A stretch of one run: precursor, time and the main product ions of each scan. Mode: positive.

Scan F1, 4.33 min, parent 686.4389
strong (>30%): 270.188 272.204
medium (5-30%): 271.193 273.207 274.210
weak (<5%): 143.077 202.116 242.903 269.012 269.874 269.989 279.122 307.151 357.129 359.107 375.242 389.174 519.273

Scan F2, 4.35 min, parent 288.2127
strong (>30%): 159.071 175.063 186.063 286.185
medium (5-30%): 95.086 129.044 146.066 147.069 148.068 154.077 158.059 160.076 162.060 170.092 172.078 173.086 176.066 183.075 184.077 185.082 187.099 188.073 198.090 199.096 201.165 213.109 214.124 226.130 231.137

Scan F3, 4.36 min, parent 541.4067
strong (>30%): 270.189 272.203
medium (5-30%): 186.019 271.188 272.116 273.206 279.174
weak (<5%): 265.085 268.733 272.996 274.197 280.753 343.149 373.132

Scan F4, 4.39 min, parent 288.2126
strong (>30%): 159.073 175.066 184.076 186.062 198.095 286.185
medium (5-30%): 132.081 133.057 145.089 146.064 147.075 153.856 155.076 158.064 160.077 162.056 170.101 172.078 174.084 176.074 183.073 185.086 187.063 188.078 189.075 191.096 200.082 202.085 212.105 228.142 240.138 241.147 256.173 258.156 268.176 270.184

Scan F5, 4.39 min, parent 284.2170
strong (>30%): 158.063 159.073 160.077 172.077 172.846 175.071 183.070 184.079 186.061 188.074 198.098 199.097 210.086 212.119
medium (5-30%): 81.075 130.072 132.044 147.069 154.061 156.085 162.034 163.058 173.085 185.093 189.084 194.086 196.072 200.067 202.088 208.077 225.100 226.125 240.136 242.188 254.147 282.197

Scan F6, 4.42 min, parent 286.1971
strong (>30%): 130.065 159.068 172.080 175.066 184.079 186.059 198.093 284.200
medium (5-30%): 70.067 83.085 129.073 144.045 145.089 146.055 147.067 148.074 158.064 160.077 162.052 168.086 170.066 173.090 174.055 176.073 180.086 183.072 185.082 187.070 188.073 189.079 192.111 199.104 200.082 201.120 212.111 240.141

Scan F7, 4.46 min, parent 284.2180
strong (>30%): 158.059 159.071 175.063 186.058
medium (5-30%): 144.047 146.066 160.077 162.067 168.086 172.081 173.090 174.055 184.073 185.082 187.088 188.077 198.102 199.100 201.078 212.105 213.118 226.134 229.152

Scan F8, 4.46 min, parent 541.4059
strong (>30%): 270.189 272.203
medium (5-30%): 271.193 273.208
weak (<5%): 185.086 274.212

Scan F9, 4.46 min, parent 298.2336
strong (>30%): 159.071 172.076 173.085 177.037 210.095
medium (5-30%): 146.058 160.083 161.078 174.089 178.047 183.069 184.079 185.082 186.095 194.095 212.114 215.133 259.972 277.080 280.198 296.191

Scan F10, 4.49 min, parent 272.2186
strong (>30%): 159.071 172.080
medium (5-30%): 160.075 173.084 184.079 185.086 186.091 270.190
weak (<5%): 145.055 158.061 168.083 169.088 174.094 175.066 187.097 198.098 200.110

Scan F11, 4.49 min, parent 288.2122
strong (>30%): 159.069 175.066 188.072 286.194
medium (5-30%): 146.066 147.070 158.075 160.077 161.095 163.071 172.081 176.069 186.065 187.067 189.091 200.055 203.087 214.125 215.133 230.121 234.171 240.149 242.149 254.168 270.195 285.215
weak (<5%): 129.073 144.085 162.065 183.076

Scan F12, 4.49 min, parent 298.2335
strong (>30%): 159.070 172.080
medium (5-30%): 145.056 160.080 161.087 173.082 173.162 183.069 184.079 186.085 198.100 199.128 200.105 210.099 225.110 228.155 296.198
weak (<5%): 158.063 185.087 188.069 197.100 268.177 270.782

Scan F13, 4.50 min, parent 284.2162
strong (>30%): 146.063 159.069 172.078 175.065 184.079 185.088 186.058
medium (5-30%): 130.096 158.056 160.085 176.071 188.077 189.075 198.094 200.125 201.084 202.086 210.096 211.085 228.104 277.930

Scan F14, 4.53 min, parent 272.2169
strong (>30%): 159.070 172.079 184.079 270.191
medium (5-30%): 160.076 173.083 185.087 186.093
weak (<5%): 99.932 105.036 120.046 121.047 127.060 130.072 145.051 146.068 154.061 154.901 158.064 161.081 168.082 170.092 174.093 175.065 183.080 183.904 187.064 188.076 198.094 199.105 216.144 228.143 256.184 258.157

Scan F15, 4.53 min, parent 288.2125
strong (>30%): 159.069 172.079 175.067 188.075 286.188
medium (5-30%): 86.969 130.067 146.063 147.068 158.062 160.073 162.058 173.087 176.073 185.082 186.082 187.092 189.078 200.078 214.127
weak (<5%): 116.058 144.047 157.051 184.077 190.076 191.061 198.094 199.127 199.974 201.084 204.105 212.198 228.143 242.158 270.195 284.150

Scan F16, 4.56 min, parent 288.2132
strong (>30%): 159.070 175.066 286.190
medium (5-30%): 146.062 147.069 158.063 162.059 172.079 173.084 174.055 176.070 184.077 186.079 187.068 188.072 202.092
weak (<5%): 116.057 119.078 143.073 144.048 148.075 158.998 160.077 161.046 163.065 170.067 182.937 189.079 214.124 216.107 240.139 250.260 257.184 268.166 269.828 285.193

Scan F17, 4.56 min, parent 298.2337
strong (>30%): 159.072 172.078 296.204
medium (5-30%): 158.061 160.077 173.084 174.090 184.078 186.092 196.078 198.094 210.092 211.101 226.126
weak (<5%): 144.047 146.062 176.071 183.090 185.078 202.089 205.017 208.077 212.110 214.124 224.111 225.110 227.133 255.297 270.226 278.196 294.176

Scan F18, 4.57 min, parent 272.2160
strong (>30%): 159.070 185.085 270.189
medium (5-30%): 103.060 160.078 168.085 170.059 172.081 173.082 175.058 184.080 186.090 189.079
weak (<5%): 132.079 145.051 146.068 169.084 183.067 187.059 188.081 198.094 199.100 229.145 268.859

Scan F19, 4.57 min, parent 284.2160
strong (>30%): 146.064 159.067 174.057 175.068 186.057 188.074
medium (5-30%): 121.047 130.067 133.086 147.062 161.054 168.068 172.076 179.061 184.080 185.087 187.064 189.075 198.094 200.088 201.079 202.084 214.097

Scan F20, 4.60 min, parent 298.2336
strong (>30%): 159.070 172.079 296.207
medium (5-30%): 160.074 173.085 184.078 185.078 186.089 198.093 200.105 210.091 211.098
weak (<5%): 105.043 130.071 144.070 145.053 157.090 158.063 161.082 162.083 166.076 174.092 175.074 176.063 183.070 187.097 196.075 199.097 201.111 212.112 224.103 225.120 227.113 254.167 257.205 267.895

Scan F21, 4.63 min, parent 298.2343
strong (>30%): 159.072 172.078 296.205
medium (5-30%): 145.054 158.064 160.076 173.087 183.072 184.083 185.082 186.098 196.078 198.097 199.106 200.109 201.102 210.094 211.104 212.115 224.111 225.120
weak (<5%): 146.060 154.085 161.087 169.105 175.092 177.041 197.100 209.081 225.876 228.138 240.238 296.312

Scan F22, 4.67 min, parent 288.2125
strong (>30%): 175.067 186.060 286.192
medium (5-30%): 146.063 147.074 158.067 159.070 162.059 176.070 187.065 188.074 200.079 201.087 202.088
weak (<5%): 105.062 119.074 129.059 130.067 133.057 145.059 160.045 166.092 172.085 173.088 174.061 175.001 177.080 183.093 189.080 190.079 199.070 203.087 214.104 230.121 285.209

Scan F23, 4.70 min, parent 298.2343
strong (>30%): 159.071 172.079
medium (5-30%): 130.068 158.063 160.075 173.084 184.079 185.084 186.094 198.096 296.201
weak (<5%): 144.045 145.057 162.051 168.080 176.082 177.042 183.070 187.097 196.077 199.102 200.106 201.105 210.096 212.106 214.123 224.104 226.123 228.137 242.152 256.207 277.781

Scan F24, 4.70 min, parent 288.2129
strong (>30%): 175.067 286.193
medium (5-30%): 146.063 147.071 172.078 176.070 186.058 188.074 189.077
weak (<5%): 130.067 133.060 158.067 159.066 162.061 174.060 177.070 187.064 202.088 277.983

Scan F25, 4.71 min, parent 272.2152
strong (>30%): 159.072 172.078 184.083 186.089 270.189
medium (5-30%): 160.077 167.071 168.103 175.075 183.093 185.084 187.056 202.098

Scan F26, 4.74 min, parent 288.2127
strong (>30%): 175.065 186.059 188.073 286.191
medium (5-30%): 146.062 147.070 158.061 159.071 176.070 189.080 200.077 202.089
weak (<5%): 106.071 128.054 130.067 131.072 146.977 148.076 154.909 160.061 161.054 169.154 172.074 173.088 174.060 185.077 187.068 190.082 192.191 199.089 201.084 214.116 216.098 240.179 242.208 285.236

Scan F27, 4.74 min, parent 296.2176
strong (>30%): 159.071 172.079 184.077 210.094 211.102 224.108
medium (5-30%): 130.067 144.086 145.058 157.083 158.067 160.075 161.071 166.068 168.082 173.083 183.075 185.089 186.091 192.094 196.074 197.083 198.100 199.047 212.111 213.116 219.900 225.118 226.126 238.129 263.128
weak (<5%): 174.073 194.096 197.933 217.073 289.060

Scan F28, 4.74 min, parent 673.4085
strong (>30%): 315.107 381.265
medium (5-30%): 85.037 89.057 130.060 169.047 169.105 182.990 211.138 243.142 253.143 257.134 269.097 288.183 314.140 316.109 317.124 331.142 333.123 357.196 383.262 397.226 474.081 503.259 509.775 520.190 527.320 528.323 544.292
weak (<5%): 504.276

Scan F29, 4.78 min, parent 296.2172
strong (>30%): 159.071 172.079 184.081 185.089 186.090 198.089 210.096 211.107 268.177
medium (5-30%): 94.981 120.047 143.070 145.067 146.067 148.954 156.078 160.077 168.087 173.077 177.046 183.069 196.081 199.106 224.117 235.167 256.164

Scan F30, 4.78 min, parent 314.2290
strong (>30%): 159.071 172.076 176.072
medium (5-30%): 146.069 158.067 160.077 162.059 170.059 171.067 173.082 174.051 175.071 183.067 184.081 186.096 188.069 190.080 198.093 200.119 202.089 202.243 210.096 214.120 226.107 230.121 231.041 241.119 245.114 255.165 258.157 272.209 287.221 296.228 297.213 311.244 312.239

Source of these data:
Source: Pseudomonas aeruginosa
Instrument: microTOF LC
Preparation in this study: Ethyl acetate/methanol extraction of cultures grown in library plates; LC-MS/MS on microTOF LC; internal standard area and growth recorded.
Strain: PA14
Extract: ethyl acetate/methanol
Genotype: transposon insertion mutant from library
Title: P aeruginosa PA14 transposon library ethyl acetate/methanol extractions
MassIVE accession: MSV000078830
